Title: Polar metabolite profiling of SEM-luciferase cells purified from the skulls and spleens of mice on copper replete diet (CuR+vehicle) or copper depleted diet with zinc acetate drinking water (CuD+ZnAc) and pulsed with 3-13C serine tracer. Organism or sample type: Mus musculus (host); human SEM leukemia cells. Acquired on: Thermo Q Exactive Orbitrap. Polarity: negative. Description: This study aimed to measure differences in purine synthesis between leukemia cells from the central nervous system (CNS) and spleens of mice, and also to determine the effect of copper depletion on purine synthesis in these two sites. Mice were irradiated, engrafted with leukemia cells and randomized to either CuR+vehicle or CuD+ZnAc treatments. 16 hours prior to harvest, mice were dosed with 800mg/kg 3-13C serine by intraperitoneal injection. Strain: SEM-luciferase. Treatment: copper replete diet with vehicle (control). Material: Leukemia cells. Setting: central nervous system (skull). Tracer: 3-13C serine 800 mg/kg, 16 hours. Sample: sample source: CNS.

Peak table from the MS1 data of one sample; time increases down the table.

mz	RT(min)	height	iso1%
284.979	10.62	6.7e5	50
424.979	10.62	6.2e5	-
545.970	10.62	5.8e5	33
158.926	10.62	5.8e5	-
533.207	10.62	3.8e5	-
200.994	10.62	2.5e5	-
429.033	10.62	2.5e5	-
744.088	10.62	2.4e5	-
422.043	10.62	1.8e5	-
153.989	10.62	1.7e5	-
346.057	10.63	2.1e6	-
508.999	10.63	1.0e6	21
154.015	10.63	9.6e5	-
392.038	10.63	4.8e5	-
909.996	10.63	3.6e5	-
359.991	10.63	3.4e5	-
182.976	10.63	2.9e5	-
154.049	10.63	2.4e5	-
189.022	10.63	2.4e5	-
423.079	10.63	2.0e5	-
423.061	10.63	1.2e5	-
155.000	10.65	3.0e6	-
153.991	10.65	5.2e5	-
180.522	10.65	4.6e5	-
465.478	10.65	3.7e5	-
246.043	10.65	2.3e5	-
371.540	10.65	2.3e5	-
214.985	10.65	1.9e5	-
239.004	10.65	1.7e5	-
229.036	10.65	1.6e5	-
129.092	10.65	1.5e5	-
241.013	10.67	2.2e6	-
309.047	10.67	1.2e6	-
197.980	10.67	1.1e6	-
390.038	10.67	1.1e6	-
308.979	10.67	1.0e6	-
381.050	10.67	4.0e5	-
272.001	10.67	3.0e5	-
335.044	10.67	2.7e5	-
384.034	10.67	2.3e5	-
254.990	10.67	2.1e5	-
153.031	10.67	2.0e5	-
440.999	10.67	1.3e5	-
88.988	10.69	2.2e6	-
323.030	10.69	1.5e6	-
527.975	10.69	8.2e5	-
211.002	10.69	5.6e5	-
424.043	10.69	5.2e5	-
164.029	10.69	4.3e5	-
506.021	10.69	3.1e5	-
352.974	10.69	1.6e5	-
580.027	10.69	1.3e5	-
353.010	10.71	5.9e5	-
426.043	10.71	2.5e5	-
96.971	10.71	1.7e5	-
291.037	10.71	1.7e5	-
362.994	10.71	1.6e5	-
341.110	10.71	1.3e5	-
127.004	10.73	3.2e6	-
372.004	10.73	8.0e5	-
109.041	10.73	4.6e5	-
353.053	10.73	3.9e5	-
395.029	10.73	2.2e5	-
163.062	10.73	1.8e5	-
94.030	10.73	1.5e5	-
164.018	10.73	1.2e5	-
391.034	10.75	3.5e6	-
261.967	10.75	8.6e5	-
461.059	10.75	7.9e5	27
175.018	10.75	3.3e5	-
536.069	10.75	2.6e5	-
130.999	10.75	2.2e5	-
281.249	10.75	2.2e5	-
298.157	10.75	1.7e5	-
160.026	10.75	1.4e5	-
203.104	10.77	4.6e5	-
448.006	10.77	2.3e5	-
187.062	10.77	1.9e5	-
113.036	10.77	1.7e5	-
521.060	10.77	1.5e5	-
168.031	10.77	1.4e5	-
299.042	10.79	3.6e5	-
254.972	10.79	2.5e5	-
116.960	10.79	2.0e5	-
395.084	10.79	1.6e5	-
415.053	10.79	1.2e5	-
451.075	10.81	6.4e5	-
379.090	10.81	6.2e5	-
259.023	10.81	4.9e5	-
281.052	10.81	3.3e5	-
80.012	10.81	3.1e5	-
366.972	10.81	2.1e5	-
179.036	10.81	1.5e5	-
495.081	10.81	1.3e5	-
148.994	10.81	1.0e5	-
373.102	10.83	1.8e6	15
153.992	10.83	5.4e5	-
206.031	10.83	3.7e5	-
263.041	10.83	2.8e5	-
112.041	10.83	2.5e5	-
